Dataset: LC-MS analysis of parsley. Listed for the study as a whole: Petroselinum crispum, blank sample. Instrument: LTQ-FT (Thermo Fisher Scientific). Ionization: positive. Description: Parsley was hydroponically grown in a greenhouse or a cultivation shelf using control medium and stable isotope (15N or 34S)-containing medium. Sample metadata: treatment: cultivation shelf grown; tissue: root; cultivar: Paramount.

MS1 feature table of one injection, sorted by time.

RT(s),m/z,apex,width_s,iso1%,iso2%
132,959.6947,1.2e3,88,-,-
132,747.0903,1.2e3,128,-,-
132,613.6940,8.0e2,117,-,-
158,839.1697,9.1e2,99,-,-
226,518.4647,9.3e2,69,-,-
228,967.4277,1.4e3,57,-,-
271,612.6475,1.2e3,59,-,-
341,196.0168,1.1e4,110,-,-
341,154.9897,5.5e3,128,-,-
359,199.9876,3.1e4,201,-,-
359,962.2463,1.3e4,134,-,-
359,517.7179,1.2e4,110,-,-
359,562.9523,1.2e4,202,-,-
359,614.7399,9.3e3,129,-,-
359,673.2206,9.1e3,165,-,-
359,561.1941,9.1e3,164,-,-
377,227.9825,2.0e4,220,-,-
377,392.2870,8.5e3,202,-,-
377,1122.3635,5.4e3,202,-,-
377,562.0751,5.1e3,115,-,-
395,224.0114,5.3e3,165,-,-
414,563.8395,5.4e3,239,-,-
432,324.2064,4.8e4,238,-,-
450,249.2056,1.2e4,220,-,-
450,176.0130,7.1e3,202,-,-
450,287.2210,4.7e3,129,-,-
469,391.2833,2.3e4,220,-,-
505,1121.9969,3.8e3,73,-,-
589,265.0153,2.3e6,55,25,29
589,423.9544,7.1e5,55,-,-
589,192.0615,6.7e5,73,-,-
589,425.9523,4.8e5,55,38,29
589,539.9342,3.4e5,55,55,-
589,151.0350,3.2e5,55,-,-
589,537.9347,2.5e5,55,-,-
589,169.0456,2.1e5,55,-,-
589,538.9357,2.0e5,55,-,-
589,750.2052,1.8e5,55,-,-
589,964.8232,1.8e5,55,-,-
589,327.9847,1.7e5,55,-,-
